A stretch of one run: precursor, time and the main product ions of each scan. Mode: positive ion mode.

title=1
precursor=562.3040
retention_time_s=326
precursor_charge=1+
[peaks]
70.067 1000
72.083 61
84.083 192
86.099 134
104.056 83
110.074 200
120.084 49
129.105 190
136.079 84
147.080 62
183.154 60
185.097 46
217.123 86
217.139 57
229.160 345
244.135 262
244.171 83
314.178 62
$$$$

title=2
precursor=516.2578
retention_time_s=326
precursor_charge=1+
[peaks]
70.068 1000
72.083 89
84.047 61
84.083 263
86.099 187
104.056 68
110.074 271
120.084 53
129.106 263
136.079 92
147.080 66
183.154 78
217.124 97
217.139 56
229.160 391
244.135 299
244.171 77
314.178 72
$$$$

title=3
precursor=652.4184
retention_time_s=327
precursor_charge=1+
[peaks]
70.068 1000
72.083 62
84.047 60
84.083 199
86.099 140
110.074 299
120.084 57
129.105 210
136.079 59
147.080 100
169.138 62
217.123 151
235.124 60
244.135 393
244.171 63
247.117 65
264.138 92
314.178 79
$$$$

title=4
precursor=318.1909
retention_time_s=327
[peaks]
56.052 72
70.067 1000
72.083 161
84.047 122
84.083 281
86.099 333
102.094 762
104.056 55
110.074 248
116.073 120
120.084 116
123.120 164
129.105 252
136.079 110
147.080 54
229.160 136
244.134 113
316.218 199
$$$$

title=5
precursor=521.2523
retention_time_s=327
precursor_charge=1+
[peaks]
70.067 1000
72.083 82
84.047 62
84.083 238
86.099 176
104.056 64
110.074 249
120.084 60
129.105 255
136.079 95
147.080 66
183.154 72
217.123 88
217.139 55
229.160 419
244.135 286
244.171 75
314.178 66
$$$$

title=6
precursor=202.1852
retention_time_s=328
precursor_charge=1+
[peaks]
62.062 80
70.067 1000
72.083 229
84.047 139
86.099 400
98.062 78
98.978 596
102.094 240
116.073 77
116.989 82
120.083 93
129.105 83
132.961 164
136.078 409
169.137 125
181.101 750
197.132 762
198.136 76
$$$$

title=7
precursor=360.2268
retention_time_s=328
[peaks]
56.052 64
70.067 1000
72.083 132
81.072 64
84.047 122
84.083 314
86.099 291
102.094 875
104.056 56
110.074 274
116.073 108
120.084 85
123.120 191
129.105 257
136.079 104
229.160 187
244.135 138
316.218 191
$$$$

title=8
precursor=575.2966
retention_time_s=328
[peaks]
70.068 1000
72.083 62
84.083 198
86.099 160
104.056 85
110.074 257
129.106 207
136.079 62
147.080 77
183.154 83
211.149 58
217.124 122
217.139 63
229.160 277
244.135 323
244.171 57
264.138 58
314.178 109
$$$$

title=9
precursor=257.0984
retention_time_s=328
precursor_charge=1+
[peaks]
70.067 1000
72.083 76
84.047 169
84.083 113
86.099 396
98.063 81
102.094 363
107.052 134
110.074 77
116.073 72
120.084 94
123.120 69
125.074 53
129.105 94
136.079 466
155.085 77
181.101 244
197.133 78
$$$$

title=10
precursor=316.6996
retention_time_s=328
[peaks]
56.052 69
70.067 1000
72.083 151
84.047 124
84.083 289
86.099 362
102.094 983
110.074 258
116.074 140
120.084 139
123.120 230
129.105 282
136.079 129
183.154 65
229.160 205
244.135 179
244.171 82
261.129 71
$$$$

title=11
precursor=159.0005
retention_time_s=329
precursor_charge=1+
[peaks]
62.062 41
70.067 327
72.083 106
84.047 47
86.099 130
98.978 1000
101.011 45
102.094 55
116.073 32
116.989 85
120.083 30
132.961 110
136.079 107
144.084 33
149.026 34
159.000 107
$$$$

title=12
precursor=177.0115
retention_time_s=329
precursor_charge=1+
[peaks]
62.062 77
70.067 647
72.083 173
84.047 83
84.083 46
86.099 245
98.978 1000
101.011 44
102.094 100
116.073 46
116.989 121
120.083 48
132.961 143
136.079 175
149.026 37
159.000 70
163.021 46
169.137 53
$$$$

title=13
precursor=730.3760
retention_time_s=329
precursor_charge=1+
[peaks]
70.068 1000
72.083 98
84.083 139
86.099 158
110.074 137
129.106 157
136.079 73
147.080 185
169.138 115
197.133 76
226.124 57
235.088 86
244.135 620
244.171 80
245.138 59
264.138 255
304.111 66
322.122 74
$$$$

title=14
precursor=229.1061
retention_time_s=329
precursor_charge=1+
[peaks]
62.062 90
70.067 1000
72.083 200
84.047 217
84.083 83
86.099 559
98.063 94
98.978 102
102.094 270
107.052 87
120.084 101
129.105 91
136.079 438
155.085 84
169.137 136
181.101 470
197.133 784
225.128 205
$$$$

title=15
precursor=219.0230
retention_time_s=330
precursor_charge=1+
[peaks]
62.062 81
70.067 1000
72.083 196
84.047 219
84.083 78
86.099 527
98.062 82
98.978 174
102.094 220
107.052 74
120.083 81
129.105 74
132.961 86
136.078 391
155.085 73
169.137 105
181.101 534
197.132 611
$$$$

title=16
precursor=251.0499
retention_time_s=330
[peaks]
70.067 1000
72.083 77
84.047 275
84.083 112
86.099 631
98.062 82
102.094 326
107.052 127
110.074 83
116.073 86
120.083 112
129.105 108
136.078 499
155.085 86
181.101 380
197.132 182
225.128 130
229.159 72
$$$$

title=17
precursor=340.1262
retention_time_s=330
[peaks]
56.051 69
70.067 1000
72.083 136
84.047 111
84.083 278
86.099 304
102.094 658
104.055 61
110.074 245
116.073 104
120.084 83
123.120 138
129.105 245
136.079 110
147.080 54
229.160 183
244.134 113
316.218 153
$$$$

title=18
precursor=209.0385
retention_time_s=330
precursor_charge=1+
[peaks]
62.062 107
70.067 1000
72.083 221
84.047 272
84.083 78
86.099 668
98.062 81
98.978 386
102.094 177
120.083 91
129.105 72
132.961 136
136.078 391
155.085 71
169.137 126
181.101 688
197.132 876
198.136 99
$$$$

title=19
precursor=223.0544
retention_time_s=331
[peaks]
62.062 92
70.067 1000
72.083 182
84.047 289
84.083 83
86.099 675
98.062 86
98.978 131
102.094 165
107.052 86
120.083 101
129.105 81
132.961 83
136.079 448
155.085 82
169.137 104
181.101 446
197.132 704
$$$$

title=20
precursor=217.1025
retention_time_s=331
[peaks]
62.062 102
70.067 1000
72.083 215
84.047 301
84.083 79
86.099 669
98.062 81
98.978 249
102.094 135
120.083 91
125.074 74
129.105 75
132.961 91
136.078 377
169.137 116
181.101 664
197.132 728
198.136 77
$$$$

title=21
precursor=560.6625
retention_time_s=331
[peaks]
70.068 1000
72.083 61
84.083 189
86.099 152
104.056 77
110.074 209
120.084 52
129.105 180
136.079 85
147.080 64
183.154 63
217.124 92
217.139 71
229.160 382
244.135 279
244.171 72
264.138 65
314.178 85
$$$$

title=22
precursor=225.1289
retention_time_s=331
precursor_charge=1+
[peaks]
62.062 86
70.067 1000
72.083 192
84.047 232
84.083 77
86.099 550
98.062 88
98.978 126
102.094 91
107.052 80
120.083 96
129.105 75
132.961 76
136.079 413
169.137 99
181.101 401
197.132 585
225.128 164
$$$$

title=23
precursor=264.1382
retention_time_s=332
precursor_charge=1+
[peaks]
70.067 1000
72.083 75
84.047 245
84.083 113
86.099 542
98.063 93
102.094 122
107.052 155
110.074 93
120.084 122
129.105 109
136.079 540
155.085 92
181.101 348
197.133 148
225.128 98
229.159 79
261.128 422
$$$$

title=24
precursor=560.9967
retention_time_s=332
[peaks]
70.067 1000
72.083 66
84.083 185
86.099 148
104.056 80
110.074 196
129.105 183
136.079 80
147.080 62
183.154 68
217.124 99
217.139 77
229.160 372
244.135 276
244.171 76
245.136 52
264.138 58
314.178 80
$$$$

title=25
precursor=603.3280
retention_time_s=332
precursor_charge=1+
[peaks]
70.068 1000
72.083 59
84.083 179
86.099 147
101.074 56
104.056 82
110.074 206
129.105 179
147.080 79
169.138 56
183.154 78
217.124 137
229.160 300
235.124 54
244.135 355
244.171 66
264.138 68
314.178 126
$$$$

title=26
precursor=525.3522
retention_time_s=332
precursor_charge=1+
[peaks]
70.068 1000
72.083 78
84.047 57
84.083 231
86.099 171
104.056 67
110.074 242
129.106 223
136.079 88
147.080 58
183.154 73
217.124 92
217.139 86
229.160 426
244.135 287
244.171 77
245.135 59
314.178 86
$$$$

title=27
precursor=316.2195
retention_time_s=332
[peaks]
56.052 70
70.067 1000
72.083 143
84.047 106
84.083 261
86.099 326
102.094 187
110.074 252
116.074 125
120.084 142
129.105 255
136.079 125
183.154 66
229.160 216
244.135 161
244.171 82
261.129 67
316.219 67
$$$$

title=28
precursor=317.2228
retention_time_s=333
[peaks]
56.052 71
70.067 1000
72.083 141
84.047 102
84.083 259
86.099 312
98.978 50
102.094 161
104.056 59
110.074 234
116.074 111
120.084 117
129.105 222
136.079 106
183.154 50
229.160 130
244.135 91
244.171 48
$$$$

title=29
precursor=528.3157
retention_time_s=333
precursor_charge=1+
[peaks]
70.067 1000
72.083 78
84.047 54
84.083 215
86.099 169
104.056 70
110.074 241
120.084 52
129.105 216
136.079 89
183.154 80
217.123 100
217.139 85
229.160 385
244.135 232
244.171 68
245.135 59
314.178 74
$$$$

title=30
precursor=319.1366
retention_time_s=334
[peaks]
56.052 68
70.067 1000
72.083 137
84.047 97
84.083 262
86.099 319
102.094 103
104.056 64
110.074 240
116.073 126
120.084 134
129.105 239
136.079 122
183.153 64
229.160 177
244.134 131
244.171 63
261.129 60
$$$$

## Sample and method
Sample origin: Buttiauxella noackiae
MS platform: Q Exactive
Preparation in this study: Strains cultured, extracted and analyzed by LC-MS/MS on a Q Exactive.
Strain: NSW 11
Title: Tiny Earth JGI strains Batch 1
